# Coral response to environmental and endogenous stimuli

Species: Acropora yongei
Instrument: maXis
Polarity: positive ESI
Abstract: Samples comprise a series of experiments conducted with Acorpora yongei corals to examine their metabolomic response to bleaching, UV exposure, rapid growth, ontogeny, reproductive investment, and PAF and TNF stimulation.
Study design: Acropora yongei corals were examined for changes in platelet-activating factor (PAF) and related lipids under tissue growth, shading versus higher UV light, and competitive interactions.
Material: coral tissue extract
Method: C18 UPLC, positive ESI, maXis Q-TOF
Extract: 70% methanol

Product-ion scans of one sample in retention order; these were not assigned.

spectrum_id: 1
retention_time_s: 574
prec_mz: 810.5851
mzs: [806.5775, 795.4816, 793.5953, 792.5750, 745.4788, 665.5181, 635.9283, 540.8881, 498.9111, 469.9261, 468.9049, 467.5312, 466.5378, 441.2890, 430.9031, 404.9152, 374.2320, 362.9331, 336.9256, 319.1236, 266.9669, 265.9614, 252.8822, 239.9592, 226.9462, 200.9534, 185.0765, 184.0727]
intensities: [19, 13, 15, 38, 14, 16, 14, 13, 14, 14, 13, 15, 16, 20, 22, 33, 13, 17, 51, 16, 16, 31, 16, 21, 65, 29, 14, 100]

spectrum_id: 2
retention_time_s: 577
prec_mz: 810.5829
mzs: [808.5943, 807.5575, 806.5800, 792.5734, 748.4938, 747.5088, 640.8446, 610.8061, 535.2576, 503.1245, 472.8997, 437.8894, 430.9109, 404.9122, 401.9283, 394.0403, 393.2936, 363.9429, 362.9251, 336.9295, 328.8987, 265.9593, 243.9489, 200.9556, 185.0680, 184.0726, 158.9673, 129.9833]
intensities: [24, 16, 14, 27, 19, 18, 17, 13, 19, 14, 15, 13, 28, 16, 13, 16, 14, 13, 25, 26, 12, 13, 14, 24, 27, 100, 16, 12]

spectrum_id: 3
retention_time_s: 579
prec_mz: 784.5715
mzs: [781.5507, 767.5688, 766.5630, 755.5603, 709.5818, 702.8599, 604.0637, 598.8658, 562.8162, 467.5576, 448.9245, 447.8990, 443.9333, 439.8711, 430.9129, 408.9709, 378.9152, 337.9260, 311.9161, 305.2146, 294.9436, 242.9280, 226.9529, 200.9548, 195.9756, 185.0762, 184.0724, 158.9617]
intensities: [9, 9, 31, 8, 8, 14, 10, 8, 11, 8, 10, 15, 13, 8, 13, 8, 12, 8, 8, 8, 8, 15, 32, 31, 8, 9, 100, 16]

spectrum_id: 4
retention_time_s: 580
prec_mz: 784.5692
mzs: [768.5621, 767.5857, 766.7040, 766.5750, 741.3105, 692.8589, 627.5291, 592.8454, 583.8860, 583.5014, 582.8596, 557.8684, 556.8696, 514.8892, 447.9004, 446.9066, 446.8386, 375.9235, 365.2655, 336.9250, 270.0083, 268.9694, 243.9361, 226.9519, 200.9494, 185.0754, 184.0710, 104.1050]
intensities: [11, 17, 9, 21, 9, 8, 8, 7, 10, 9, 8, 7, 10, 11, 14, 13, 8, 7, 7, 9, 8, 8, 7, 27, 15, 22, 100, 7]

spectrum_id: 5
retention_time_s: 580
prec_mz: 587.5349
mzs: [585.5607, 585.4596, 585.3585, 585.2477, 581.8249, 540.8713, 519.2914, 517.4745, 474.9222, 473.3058, 472.9119, 461.9703, 458.8573, 448.8770, 409.1631, 408.9055, 403.9306, 362.9149, 336.9218, 312.9671, 294.9319, 260.9166, 248.8786, 243.9380, 226.9521, 200.9486, 175.9592, 158.9648]
intensities: [40, 34, 46, 38, 43, 67, 32, 31, 31, 30, 57, 34, 36, 42, 35, 32, 31, 45, 51, 51, 34, 35, 34, 34, 100, 54, 31, 33]

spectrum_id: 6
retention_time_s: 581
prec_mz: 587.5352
mzs: [566.8929, 552.4160, 532.3160, 527.4509, 525.4144, 519.9001, 519.8184, 505.1810, 498.8893, 482.2065, 464.9143, 447.9001, 420.8796, 411.2839, 393.2870, 362.9214, 337.9294, 336.9252, 318.8677, 296.9408, 285.1097, 243.9413, 227.9519, 226.9487, 216.9229, 200.9479, 173.0728, 158.9675]
intensities: [34, 50, 38, 49, 45, 55, 60, 36, 40, 50, 40, 36, 37, 55, 37, 45, 45, 40, 36, 38, 43, 85, 40, 100, 43, 46, 45, 40]

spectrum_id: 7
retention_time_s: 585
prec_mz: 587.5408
mzs: [585.5812, 585.5342, 564.8859, 560.4155, 532.3071, 520.2635, 491.8954, 487.4212, 455.2928, 367.1247, 362.9233, 359.2852, 353.1254, 339.9337, 336.9242, 307.9499, 273.0652, 271.0497, 265.9550, 246.9332, 244.9670, 243.9433, 227.0272, 226.9518, 200.9474, 176.9350, 158.9601, 129.9863]
intensities: [26, 34, 29, 37, 27, 37, 31, 28, 25, 28, 25, 25, 28, 34, 26, 28, 32, 29, 47, 28, 27, 37, 26, 31, 94, 36, 100, 29]

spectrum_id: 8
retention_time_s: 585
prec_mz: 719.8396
mzs: [619.4058, 608.8861, 527.8946, 447.9113, 446.9096, 430.9057, 404.9200, 379.9111, 378.9140, 362.9260, 362.8399, 354.9040, 349.2877, 328.9248, 320.9502, 311.9324, 308.8936, 265.9572, 244.9389, 242.9682, 242.9265, 226.9514, 200.9533, 175.9569, 174.9525, 158.9612, 155.0303, 106.9529]
intensities: [14, 16, 17, 14, 27, 15, 16, 16, 25, 18, 27, 16, 13, 19, 13, 14, 14, 14, 17, 17, 14, 100, 15, 18, 21, 33, 17, 17]

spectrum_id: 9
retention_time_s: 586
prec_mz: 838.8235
mzs: [835.6956, 835.3217, 773.8587, 771.8393, 716.8365, 700.5510, 662.4113, 634.8763, 607.7771, 566.8907, 505.5663, 501.5827, 499.9169, 479.3052, 467.5512, 431.9269, 430.9149, 423.2971, 422.8796, 414.2561, 362.9245, 294.9402, 242.9404, 228.9530, 227.9548, 226.9513, 185.0767, 158.9690]
intensities: [10, 10, 10, 10, 10, 10, 10, 19, 10, 26, 10, 12, 10, 10, 15, 16, 100, 12, 13, 10, 66, 46, 10, 12, 15, 65, 14, 22]

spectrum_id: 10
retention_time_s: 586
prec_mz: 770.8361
mzs: [767.5273, 718.8627, 706.8597, 650.8607, 634.8786, 629.0870, 566.8827, 520.5179, 494.8264, 479.2964, 439.2119, 431.9108, 430.9121, 403.2719, 400.8896, 379.9116, 366.9229, 363.9304, 362.9879, 362.9246, 362.8628, 326.9033, 294.9400, 242.9373, 226.9518, 216.9260, 158.9637, 150.1312]
intensities: [8, 8, 9, 8, 20, 9, 13, 8, 8, 9, 8, 10, 45, 8, 8, 9, 10, 17, 11, 73, 8, 7, 22, 9, 100, 10, 13, 9]

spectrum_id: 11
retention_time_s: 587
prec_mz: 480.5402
mzs: [478.5386, 477.3248, 476.5121, 443.2418, 442.2535, 372.2063, 352.8713, 310.8626, 277.9144, 243.2880, 242.2870, 228.2644, 179.1044, 174.9552, 158.9713, 157.9706]
intensities: [55, 65, 39, 51, 55, 41, 100, 25, 57, 56, 61, 44, 71, 81, 84, 45]

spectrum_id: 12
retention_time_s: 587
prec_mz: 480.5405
mzs: [478.9921, 477.2998, 399.2426, 384.8330, 373.2830, 359.2976, 357.1318, 346.1788, 342.1066, 328.9041, 312.2931, 312.2579, 309.2374, 279.1639, 256.3189, 255.1128, 242.2870, 232.9796, 231.0607, 197.1983, 192.9207, 190.9219, 167.9814, 151.1477, 148.9440]
intensities: [32, 56, 36, 28, 52, 36, 29, 31, 52, 60, 34, 59, 72, 42, 35, 52, 100, 40, 59, 44, 53, 44, 64, 58, 41]

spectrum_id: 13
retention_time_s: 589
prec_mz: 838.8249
mzs: [713.1155, 642.8369, 546.8818, 520.2717, 501.9205, 498.9021, 497.3872, 481.5594, 472.9122, 469.9523, 466.5287, 446.2249, 430.9118, 421.1617, 417.2053, 408.2701, 404.9033, 363.9167, 362.9243, 331.1695, 295.9468, 294.9372, 250.1078, 228.9612, 226.9506, 221.0367, 159.9651, 158.9678]
intensities: [14, 12, 17, 14, 15, 52, 22, 15, 14, 14, 12, 14, 100, 14, 13, 12, 13, 12, 85, 13, 11, 36, 15, 15, 74, 13, 14, 13]

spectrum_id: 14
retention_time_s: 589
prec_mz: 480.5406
mzs: [478.4419, 478.0763, 476.9022, 476.8413, 441.2906, 391.2842, 360.9691, 352.9528, 316.2076, 307.2025, 303.1766, 279.1593, 277.0685, 270.3271, 263.1234, 256.3083, 252.8725, 243.9460, 242.2859, 228.2729, 200.9516, 193.0775, 190.9348, 175.0865, 158.9649]
intensities: [79, 48, 41, 55, 82, 51, 45, 44, 72, 75, 38, 68, 73, 83, 65, 70, 59, 80, 75, 89, 100, 63, 70, 69, 46]

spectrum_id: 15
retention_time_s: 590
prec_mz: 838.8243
mzs: [678.8863, 634.8768, 632.8251, 573.8362, 566.8873, 540.2979, 499.9029, 498.8984, 498.3956, 489.8092, 432.9225, 431.9130, 430.9131, 406.2541, 390.7137, 364.9273, 363.9261, 362.9276, 358.1389, 353.9107, 331.1515, 327.0610, 294.9394, 238.1159, 228.9547, 227.9541, 226.9496, 158.9631]
intensities: [10, 12, 10, 9, 14, 9, 9, 16, 9, 9, 12, 17, 100, 9, 9, 10, 12, 58, 11, 9, 12, 13, 41, 10, 9, 17, 51, 12]

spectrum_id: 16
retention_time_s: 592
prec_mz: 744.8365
mzs: [650.8707, 629.0720, 556.8737, 540.8854, 477.3117, 473.9004, 472.9008, 447.9091, 447.3783, 430.9071, 404.9182, 381.2837, 341.1163, 337.9260, 336.9267, 311.9477, 303.9053, 294.9382, 270.9796, 268.9472, 265.9592, 263.1239, 243.9371, 226.9519, 200.9510, 199.2010, 184.0707, 177.1045]
intensities: [15, 17, 16, 27, 18, 15, 23, 15, 18, 25, 32, 13, 16, 14, 100, 13, 14, 18, 16, 18, 29, 13, 15, 48, 59, 19, 16, 23]

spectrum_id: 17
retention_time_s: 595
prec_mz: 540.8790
mzs: [538.5639, 520.5572, 482.3147, 480.2191, 478.1411, 446.9099, 396.1091, 340.8985, 336.9160, 335.1358, 332.8989, 320.8581, 310.9314, 298.1416, 294.9298, 277.0980, 270.9819, 265.9605, 258.1529, 237.0972, 226.9515, 200.9501, 197.9721, 158.9631, 132.9863, 129.9862, 118.9709, 107.9635]
intensities: [9, 8, 9, 8, 10, 10, 10, 9, 17, 9, 10, 9, 12, 13, 14, 10, 8, 12, 8, 9, 8, 100, 9, 19, 10, 16, 11, 11]

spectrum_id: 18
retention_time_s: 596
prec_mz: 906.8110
mzs: [880.8149, 770.8627, 735.0056, 729.5125, 705.8472, 702.8704, 681.2728, 634.8646, 573.5495, 570.8693, 566.8958, 500.8994, 499.9122, 498.9002, 443.2739, 431.9568, 430.9147, 404.9169, 373.1886, 364.9254, 363.6544, 362.9230, 336.9314, 308.8823, 294.9373, 265.9619, 260.0589, 226.9495]
intensities: [15, 14, 14, 14, 11, 14, 11, 17, 11, 11, 12, 18, 17, 100, 14, 12, 79, 22, 12, 17, 12, 37, 15, 16, 39, 14, 11, 66]

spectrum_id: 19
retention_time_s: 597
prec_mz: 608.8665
mzs: [514.8924, 485.4184, 476.8886, 447.8864, 420.8427, 404.9052, 403.1747, 366.8912, 353.9252, 341.0197, 337.1608, 336.9254, 334.9718, 311.9217, 294.9373, 287.9455, 270.9802, 268.9377, 267.2779, 249.1579, 243.9465, 242.9242, 226.9522, 201.9512, 200.9505, 197.9785, 158.9659, 123.0426]
intensities: [6, 6, 8, 6, 6, 6, 6, 6, 8, 7, 6, 19, 7, 6, 6, 7, 9, 6, 10, 6, 7, 9, 26, 9, 100, 6, 9, 6]

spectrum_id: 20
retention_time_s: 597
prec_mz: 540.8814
mzs: [512.6505, 507.2979, 501.3583, 475.3340, 471.2253, 458.4351, 399.1966, 383.2124, 337.1608, 336.9306, 310.9353, 307.2196, 301.2423, 299.9897, 270.9605, 270.8426, 268.9235, 267.1543, 252.8817, 247.1296, 227.9511, 226.9506, 226.8737, 223.0946, 201.9541, 200.9518, 158.9646, 135.0020]
intensities: [12, 14, 12, 9, 13, 11, 11, 16, 13, 20, 13, 10, 10, 12, 16, 13, 15, 13, 9, 15, 12, 29, 11, 10, 12, 100, 14, 13]

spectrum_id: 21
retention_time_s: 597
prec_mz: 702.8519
mzs: [646.5202, 501.4077, 498.8950, 480.5387, 473.4315, 431.8390, 430.9143, 371.1617, 370.8896, 369.1822, 366.9029, 363.9305, 362.9268, 353.0948, 346.1956, 296.9952, 294.9368, 292.8496, 287.0818, 229.9567, 228.9547, 227.9553, 226.9847, 226.9503, 200.9546, 199.0938, 173.0778, 158.9623]
intensities: [4, 4, 6, 5, 4, 4, 13, 4, 4, 4, 4, 8, 32, 4, 5, 5, 15, 4, 4, 4, 9, 4, 9, 100, 5, 5, 4, 27]

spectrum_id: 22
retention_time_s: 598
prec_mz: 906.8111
mzs: [735.0223, 734.8173, 703.8452, 635.8622, 634.8879, 566.8882, 554.9111, 539.9229, 532.8893, 499.8953, 498.9004, 441.2967, 432.9439, 430.9126, 420.8865, 404.9279, 402.2445, 378.9354, 364.9320, 363.9317, 362.9244, 294.9373, 271.9838, 227.9542, 226.9494, 216.9255, 159.9650, 158.9698]
intensities: [17, 13, 16, 16, 23, 64, 13, 20, 15, 16, 93, 21, 18, 100, 13, 17, 15, 18, 16, 12, 97, 32, 12, 13, 85, 14, 14, 15]

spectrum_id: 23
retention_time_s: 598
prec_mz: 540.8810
mzs: [538.5873, 538.3610, 493.3123, 476.3241, 362.8430, 352.2875, 348.8965, 343.1180, 336.9180, 335.1797, 283.2875, 270.9706, 269.8742, 268.9694, 265.9653, 250.1203, 243.9459, 242.9212, 226.9470, 201.9486, 200.9527, 183.9436, 158.9590, 151.1445, 136.0006, 135.0091, 132.9818, 129.9887]
intensities: [10, 8, 12, 10, 8, 9, 8, 9, 10, 8, 10, 11, 12, 8, 9, 14, 10, 13, 29, 12, 100, 8, 18, 8, 13, 18, 9, 25]

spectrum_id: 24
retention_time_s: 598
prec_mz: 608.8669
mzs: [452.2015, 411.2914, 407.2492, 364.9309, 362.9188, 350.2063, 340.1165, 337.9216, 337.1903, 336.9544, 336.9268, 335.1469, 332.2604, 310.9269, 283.0799, 270.9968, 265.9617, 264.9310, 244.9727, 243.9378, 230.0835, 227.9602, 226.9517, 201.9457, 200.9506, 174.9548, 168.9994, 158.9573]
intensities: [10, 10, 11, 7, 10, 10, 7, 8, 10, 11, 31, 9, 9, 8, 9, 13, 30, 13, 8, 16, 10, 16, 18, 11, 100, 9, 9, 9]

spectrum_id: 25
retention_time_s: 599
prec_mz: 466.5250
mzs: [449.1608, 437.3289, 392.8258, 331.1775, 329.1958, 329.1669, 293.1297, 265.9693, 242.2833, 216.0622, 216.0418, 197.9811, 197.1308, 158.9623, 129.9865, 128.9579]
intensities: [15, 45, 36, 33, 33, 34, 42, 48, 44, 19, 27, 42, 49, 100, 38, 26]

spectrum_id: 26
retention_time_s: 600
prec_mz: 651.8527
mzs: [649.4418, 648.4412, 576.3287, 502.8851, 438.2033, 430.9060, 404.9249, 397.1568, 380.8254, 379.9210, 378.9175, 366.8962, 362.9463, 359.1384, 337.9481, 336.9286, 328.8889, 310.9240, 259.9571, 245.0045, 243.9408, 242.9491, 242.9196, 239.9626, 226.9501, 211.0889, 207.1778, 158.9693]
intensities: [14, 11, 11, 12, 16, 10, 12, 12, 16, 16, 20, 11, 23, 12, 10, 12, 11, 23, 14, 12, 27, 13, 21, 11, 100, 12, 17, 40]

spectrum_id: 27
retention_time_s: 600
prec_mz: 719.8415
mzs: [598.7637, 554.8939, 545.0835, 518.3682, 516.9011, 514.8829, 451.9193, 446.9051, 420.8809, 379.9196, 378.9157, 370.8867, 362.9284, 338.9696, 311.9357, 310.9250, 310.1718, 294.9406, 243.9401, 242.9353, 239.9810, 238.9863, 226.9511, 216.9173, 200.9575, 158.9629, 146.0170, 106.9510]
intensities: [16, 16, 18, 18, 15, 15, 21, 15, 25, 16, 49, 19, 18, 15, 17, 65, 14, 19, 35, 17, 19, 21, 100, 18, 15, 19, 15, 22]

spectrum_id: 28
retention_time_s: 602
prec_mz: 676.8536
mzs: [632.4899, 515.9008, 457.8395, 446.9161, 435.2331, 430.9094, 404.9175, 378.9112, 375.9625, 362.9297, 336.9231, 336.8399, 317.1995, 316.1370, 296.1421, 294.9378, 281.9094, 270.9727, 268.9452, 266.9726, 265.9679, 257.0672, 242.9277, 226.9473, 200.9521, 163.1066, 158.9660, 150.1237]
intensities: [10, 11, 11, 10, 11, 24, 16, 10, 11, 11, 69, 10, 10, 11, 10, 10, 11, 10, 20, 10, 30, 10, 10, 34, 100, 15, 17, 9]

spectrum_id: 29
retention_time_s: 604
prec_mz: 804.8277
mzs: [802.5306, 764.4479, 747.4849, 707.8702, 701.1143, 663.3178, 498.9143, 494.5517, 466.1082, 460.9025, 446.8438, 443.9247, 438.2738, 430.9163, 411.1873, 404.9095, 396.8760, 394.8753, 336.9169, 294.9373, 284.9015, 278.1797, 259.9216, 258.9247, 226.9508, 181.0860, 175.9489, 158.9632]
intensities: [16, 14, 13, 14, 16, 14, 15, 15, 13, 16, 19, 14, 16, 31, 13, 22, 15, 18, 17, 14, 14, 13, 12, 12, 100, 15, 15, 33]

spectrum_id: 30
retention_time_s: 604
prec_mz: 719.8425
mzs: [673.8978, 594.0392, 585.4367, 494.5637, 472.9042, 446.8992, 430.9122, 404.9162, 379.9169, 378.9164, 376.8779, 363.9274, 362.9218, 359.2393, 345.1750, 311.9335, 310.9213, 307.9744, 294.9304, 277.1318, 243.9429, 242.9620, 226.9505, 219.0915, 185.1254, 174.9552, 158.9627, 150.1263]
intensities: [16, 16, 17, 27, 27, 20, 20, 16, 25, 28, 17, 19, 33, 16, 18, 27, 38, 18, 17, 20, 28, 15, 100, 15, 17, 16, 18, 16]

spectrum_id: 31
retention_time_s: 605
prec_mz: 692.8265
mzs: [676.9025, 575.2106, 494.5602, 472.9060, 460.9023, 426.9241, 421.8240, 392.2576, 366.8920, 363.8602, 362.9227, 353.9158, 353.9056, 352.9132, 351.0266, 336.9220, 306.9971, 284.9249, 282.9966, 275.2399, 265.9591, 226.9502, 218.9236, 216.9236, 200.9564, 158.9627, 129.9904, 106.9529]
intensities: [17, 15, 23, 18, 15, 15, 14, 18, 14, 13, 36, 20, 15, 29, 15, 43, 14, 18, 13, 14, 16, 100, 18, 34, 27, 31, 14, 14]

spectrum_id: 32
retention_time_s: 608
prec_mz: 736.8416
mzs: [734.5490, 577.3942, 566.8734, 556.8500, 556.7889, 548.8857, 514.8937, 500.9497, 498.9072, 495.5710, 494.5729, 466.9421, 464.8716, 462.8785, 431.9184, 430.9170, 364.2325, 363.9173, 362.9290, 351.1871, 311.9265, 252.0602, 231.0994, 227.9487, 226.9512, 200.9575, 197.9754, 174.9394]
intensities: [15, 17, 15, 14, 21, 14, 15, 14, 14, 14, 16, 14, 17, 14, 14, 17, 20, 18, 22, 18, 15, 15, 15, 15, 100, 15, 16, 15]

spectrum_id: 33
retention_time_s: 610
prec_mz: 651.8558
mzs: [607.3789, 589.2706, 587.4266, 472.8990, 420.8883, 394.9002, 354.8925, 352.8970, 336.9156, 311.9297, 310.9209, 308.8828, 295.1190, 294.9361, 279.1828, 265.9597, 263.1462, 243.9412, 242.9265, 226.9940, 226.9502, 200.9517, 174.9576, 173.0779, 162.9389, 158.9617, 129.9881, 107.9637]
intensities: [14, 15, 20, 16, 15, 20, 15, 15, 14, 19, 18, 17, 14, 16, 15, 47, 21, 34, 32, 25, 100, 31, 14, 14, 15, 42, 20, 21]

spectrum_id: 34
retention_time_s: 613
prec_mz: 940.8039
mzs: [906.8174, 845.0934, 838.8395, 830.8124, 770.8533, 600.8464, 566.8932, 540.8763, 498.8934, 495.5675, 494.5796, 481.2327, 472.9000, 465.8849, 446.8775, 437.8782, 430.9167, 423.0841, 420.8801, 398.2242, 362.9257, 336.9229, 265.9581, 227.9575, 226.9498, 214.9899, 175.9543, 158.9629]
intensities: [18, 15, 31, 26, 25, 23, 16, 16, 19, 24, 18, 15, 18, 15, 15, 16, 50, 24, 15, 15, 57, 16, 29, 18, 100, 21, 15, 19]

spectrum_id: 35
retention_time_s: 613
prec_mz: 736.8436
mzs: [702.9529, 702.8608, 696.8456, 599.8776, 598.4308, 566.9113, 556.8393, 537.9222, 498.9283, 498.8900, 494.5716, 447.9060, 432.9147, 430.9197, 394.8796, 379.9237, 362.9321, 343.2690, 336.9271, 294.9335, 293.1492, 256.9425, 243.9427, 229.1486, 226.9495, 198.9562, 174.9363, 158.9634]
intensities: [11, 22, 13, 10, 12, 19, 10, 11, 13, 16, 16, 11, 10, 15, 16, 13, 21, 13, 10, 16, 14, 11, 10, 20, 100, 11, 14, 12]

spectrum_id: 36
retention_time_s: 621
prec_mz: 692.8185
mzs: [689.7026, 689.4883, 662.8336, 553.4604, 540.8745, 494.5676, 489.8785, 473.1405, 472.9101, 430.9081, 421.8994, 412.8703, 362.9282, 352.8898, 336.9301, 333.9524, 325.3170, 286.9060, 284.9911, 267.9646, 265.9611, 242.9425, 239.9584, 226.9498, 218.9186, 216.9244, 200.9523, 158.9631]
intensities: [18, 18, 21, 24, 20, 31, 21, 18, 18, 30, 18, 19, 25, 31, 53, 22, 26, 20, 19, 26, 21, 20, 19, 100, 32, 32, 31, 32]

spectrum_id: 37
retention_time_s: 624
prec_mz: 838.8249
mzs: [776.9372, 774.8694, 731.0988, 650.8455, 569.3907, 566.8852, 523.9672, 508.9433, 500.9175, 498.9056, 494.5449, 441.3140, 432.3422, 431.9905, 430.9158, 412.8533, 363.9295, 362.9284, 294.9396, 255.0909, 242.9320, 228.9513, 227.9598, 226.9533, 222.0748, 205.7773, 161.0199, 158.9658]
intensities: [8, 8, 10, 10, 9, 28, 10, 8, 10, 24, 9, 8, 11, 9, 100, 8, 11, 74, 25, 9, 9, 9, 8, 82, 9, 12, 10, 9]

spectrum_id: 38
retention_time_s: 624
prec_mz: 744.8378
mzs: [651.8705, 634.8929, 608.8870, 607.9314, 540.8878, 537.9083, 518.9908, 516.8984, 488.8654, 474.9459, 473.8935, 472.9053, 469.9259, 443.9224, 430.9193, 405.9234, 404.9123, 402.9359, 401.9465, 362.9258, 351.1252, 336.9279, 333.9397, 294.9436, 265.1691, 226.9517, 200.9527, 193.1947]
intensities: [15, 14, 27, 17, 34, 16, 16, 19, 16, 15, 14, 79, 28, 16, 23, 18, 49, 14, 35, 15, 16, 100, 15, 28, 16, 46, 17, 18]

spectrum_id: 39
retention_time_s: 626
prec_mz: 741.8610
mzs: [715.8931, 670.4251, 650.8804, 579.9025, 531.3248, 494.5294, 472.9000, 472.0995, 448.8989, 437.1786, 404.9147, 403.9313, 401.9362, 369.2095, 362.9230, 336.9279, 331.1772, 294.9517, 265.9634, 261.1550, 243.9432, 238.1039, 227.9524, 226.9505, 222.2250, 200.9493, 158.9625, 151.1301]
intensities: [14, 13, 13, 14, 13, 13, 14, 18, 15, 16, 28, 15, 16, 16, 29, 100, 14, 18, 37, 17, 13, 16, 17, 50, 21, 46, 18, 15]

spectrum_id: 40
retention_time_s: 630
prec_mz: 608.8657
mzs: [606.4069, 494.7893, 473.9118, 473.0154, 472.9159, 425.9366, 404.9091, 401.9403, 393.2918, 362.9164, 351.1302, 343.1324, 337.9232, 336.9266, 332.6774, 310.9387, 268.9345, 266.9659, 265.9659, 261.1254, 242.9272, 226.9494, 201.9653, 200.9506, 193.0827, 176.9715, 160.9606, 158.9633]
intensities: [13, 9, 11, 10, 17, 11, 39, 12, 11, 15, 10, 10, 10, 100, 10, 12, 12, 13, 15, 10, 12, 38, 11, 53, 11, 9, 12, 41]

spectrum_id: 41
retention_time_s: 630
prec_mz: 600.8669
mzs: [599.2437, 597.2529, 552.9855, 532.4617, 498.8956, 487.3582, 475.3122, 465.2136, 430.9142, 424.8900, 399.3077, 396.9214, 394.8846, 362.9209, 336.9269, 328.0113, 310.1531, 302.2032, 276.9422, 265.9780, 265.1024, 260.9357, 253.0399, 226.9505, 218.9259, 216.9213, 158.9638, 123.0381]
intensities: [16, 12, 11, 12, 21, 13, 11, 13, 22, 16, 13, 13, 16, 60, 14, 13, 11, 15, 14, 15, 17, 13, 13, 100, 18, 20, 33, 16]

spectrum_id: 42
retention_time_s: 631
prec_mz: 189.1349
mzs: [176.1387, 175.1328, 174.1109, 173.1119, 172.1129, 161.1148, 159.0897, 156.0749, 149.1185, 148.1089, 147.1055, 135.0996, 134.0954, 134.0349, 132.0791, 130.0673, 119.0730, 108.9064, 101.9557]
intensities: [18, 14, 16, 16, 15, 15, 26, 10, 57, 15, 12, 17, 100, 8, 15, 13, 18, 19, 15]

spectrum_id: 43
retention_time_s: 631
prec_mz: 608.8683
mzs: [605.3785, 475.3471, 472.0812, 431.9174, 404.9150, 367.1696, 362.9420, 355.2219, 341.0455, 336.9228, 333.9310, 307.9981, 294.9545, 270.9639, 268.9497, 267.0926, 265.9629, 243.9386, 227.9471, 226.9503, 203.2487, 202.9962, 201.9516, 200.9515, 197.9693, 174.9416, 158.9656, 129.9901]
intensities: [9, 10, 7, 9, 8, 11, 10, 11, 8, 31, 8, 9, 9, 8, 7, 7, 30, 13, 7, 44, 8, 11, 17, 100, 8, 10, 10, 8]

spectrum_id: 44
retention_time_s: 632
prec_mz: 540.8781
mzs: [539.3356, 538.3377, 471.2600, 442.2439, 336.1385, 291.8966, 282.2785, 272.2003, 265.9634, 260.7784, 226.9524, 204.0041, 203.0756, 201.9541, 200.9514, 199.9821, 199.2061, 197.9805, 184.8976, 159.9700, 158.9614, 150.9757, 135.0046, 129.9881]
intensities: [9, 14, 9, 12, 8, 13, 13, 13, 13, 8, 28, 9, 19, 15, 100, 9, 5, 14, 14, 10, 27, 10, 18, 18]

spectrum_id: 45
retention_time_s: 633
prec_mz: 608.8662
mzs: [605.5065, 562.4849, 544.3207, 529.3490, 494.5644, 491.3256, 471.3513, 437.1824, 410.2551, 404.9014, 389.2203, 336.9273, 319.2194, 294.9380, 271.1281, 270.9813, 268.9495, 266.9531, 265.9577, 242.9253, 228.9651, 226.9510, 211.0278, 202.9568, 200.9518, 158.9636, 135.0055, 129.9862]
intensities: [10, 12, 10, 12, 10, 10, 12, 10, 11, 12, 12, 22, 12, 11, 14, 10, 12, 11, 37, 11, 11, 57, 9, 17, 100, 32, 16, 38]

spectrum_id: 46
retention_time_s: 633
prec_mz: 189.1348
mzs: [187.1343, 174.1251, 173.1119, 172.2071, 171.0912, 163.1244, 161.1074, 160.0935, 159.0954, 158.0954, 150.9490, 150.1257, 149.1187, 148.1115, 138.0974, 135.8846, 135.0977, 134.0959, 133.0783, 121.0859, 120.0763, 119.0763, 108.9066, 107.0722, 106.9014]
intensities: [12, 29, 21, 7, 11, 13, 14, 12, 8, 12, 9, 9, 15, 10, 8, 7, 10, 100, 13, 28, 9, 10, 7, 14, 12]

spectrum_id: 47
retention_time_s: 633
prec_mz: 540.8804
mzs: [497.2678, 482.2804, 423.1286, 413.2798, 362.9304, 333.9423, 329.1591, 320.8642, 298.9054, 294.9412, 283.2877, 270.9806, 268.9402, 266.9693, 265.9655, 265.1547, 252.9738, 242.9307, 240.9774, 226.9493, 201.9515, 200.9518, 198.9648, 158.9594, 135.0012, 132.9911, 129.9789, 106.9528]
intensities: [8, 7, 8, 14, 12, 8, 10, 9, 8, 10, 15, 11, 8, 8, 8, 12, 8, 7, 10, 19, 7, 100, 12, 25, 7, 9, 14, 12]

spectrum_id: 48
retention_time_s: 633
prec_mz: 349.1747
mzs: [347.2038, 345.0748, 289.1494, 229.0404, 226.9489, 144.9868]
intensities: [76, 80, 61, 95, 27, 100]

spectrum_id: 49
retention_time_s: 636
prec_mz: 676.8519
mzs: [583.6838, 566.8876, 557.5344, 540.8914, 515.8954, 498.9025, 494.5637, 494.5327, 477.1277, 474.9219, 472.9172, 472.8847, 470.9182, 466.2531, 436.8531, 430.9164, 404.9140, 401.9330, 362.9944, 362.9240, 337.9433, 336.9275, 294.9339, 266.9608, 265.9637, 226.9523, 200.9523, 158.9619]
intensities: [22, 18, 19, 28, 16, 17, 19, 19, 16, 21, 26, 34, 21, 19, 23, 22, 100, 28, 16, 27, 16, 83, 23, 17, 23, 35, 47, 33]

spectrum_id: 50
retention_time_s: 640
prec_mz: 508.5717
mzs: [505.3737, 505.3379, 504.0368, 469.3233, 460.3857, 454.4397, 445.4692, 435.1630, 429.1682, 393.3069, 366.8541, 366.3320, 365.2739, 351.1237, 338.8997, 321.1178, 303.1562, 301.9066, 298.9230, 256.2736, 241.1693, 239.0292, 230.9300, 227.9186, 226.9533, 217.0402, 158.9626, 107.9659]
intensities: [51, 25, 35, 47, 25, 35, 42, 59, 31, 29, 62, 41, 60, 63, 38, 37, 54, 53, 41, 38, 54, 27, 65, 16, 100, 45, 48, 46]

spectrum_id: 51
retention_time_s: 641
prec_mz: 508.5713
mzs: [506.5101, 505.5476, 505.3642, 504.4206, 504.0318, 503.8353, 502.9735, 488.2866, 448.2663, 439.3489, 422.1712, 387.2010, 367.8912, 335.1509, 291.7950, 270.3127, 270.2571, 268.1119, 256.2988, 243.9326, 243.2814, 236.9841, 226.9505, 223.0950, 197.9724, 185.9900, 175.9514, 158.9616]
intensities: [25, 20, 38, 29, 22, 19, 28, 52, 71, 40, 37, 40, 39, 31, 34, 100, 69, 26, 42, 42, 64, 43, 52, 31, 57, 40, 47, 94]
